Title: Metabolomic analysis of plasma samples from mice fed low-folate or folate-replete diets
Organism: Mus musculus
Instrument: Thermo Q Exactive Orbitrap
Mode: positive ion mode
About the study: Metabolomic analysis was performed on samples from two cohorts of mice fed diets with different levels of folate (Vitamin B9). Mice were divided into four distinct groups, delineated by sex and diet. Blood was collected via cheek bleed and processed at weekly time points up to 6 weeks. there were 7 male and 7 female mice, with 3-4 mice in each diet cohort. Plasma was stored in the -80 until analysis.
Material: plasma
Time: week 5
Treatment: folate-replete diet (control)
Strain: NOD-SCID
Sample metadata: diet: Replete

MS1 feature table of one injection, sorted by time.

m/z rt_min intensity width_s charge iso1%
445.165 9.78 2.5e5 37 - -
910.196 9.78 1.8e5 11 - -
123.965 9.78 1.6e5 22 - -
813.681 9.78 1.4e5 15 - -
244.079 9.78 1.3e5 13 - -
270.064 9.78 1.2e5 5 - -
175.071 9.80 5.8e5 11 - -
329.149 9.80 4.2e5 11 - -
238.045 9.80 2.7e5 7 - -
423.183 9.80 1.8e5 45 - -
79.043 9.80 1.6e5 6 - -
150.076 9.80 1.3e5 8 - -
216.063 9.82 2.9e5 13 - -
680.011 9.82 2.5e5 12 - -
164.091 9.82 2.1e5 28 - -
107.070 9.82 1.0e5 8 - -
910.400 9.84 2.9e5 14 - -
853.432 9.84 2.7e5 7 - -
212.110 9.84 1.7e5 24 - -
159.068 9.86 3.9e5 11 - -
189.149 9.86 1.3e5 25 - -
716.285 9.88 2.6e5 15 - -
744.680 9.88 2.4e5 9 - -
873.708 9.88 2.1e5 18 - -
822.703 9.88 1.9e5 6 - -
872.849 9.88 1.6e5 26 - -
159.070 9.90 5.9e5 9 - -
176.094 9.90 5.1e5 8 - -
159.082 9.90 4.3e5 12 - -
781.811 9.90 4.2e5 8 - -
192.024 9.90 3.4e5 12 - -
176.109 9.90 3.3e5 12 - -
107.065 9.90 3.1e5 11 - -
708.231 9.90 2.7e5 12 - -
705.308 9.90 2.5e5 11 - -
892.861 9.90 2.4e5 31 - -
168.138 9.90 2.3e5 97 - -
159.085 9.90 2.1e5 12 - -
153.071 9.90 1.9e5 11 - -
746.563 9.90 1.8e5 8 - -
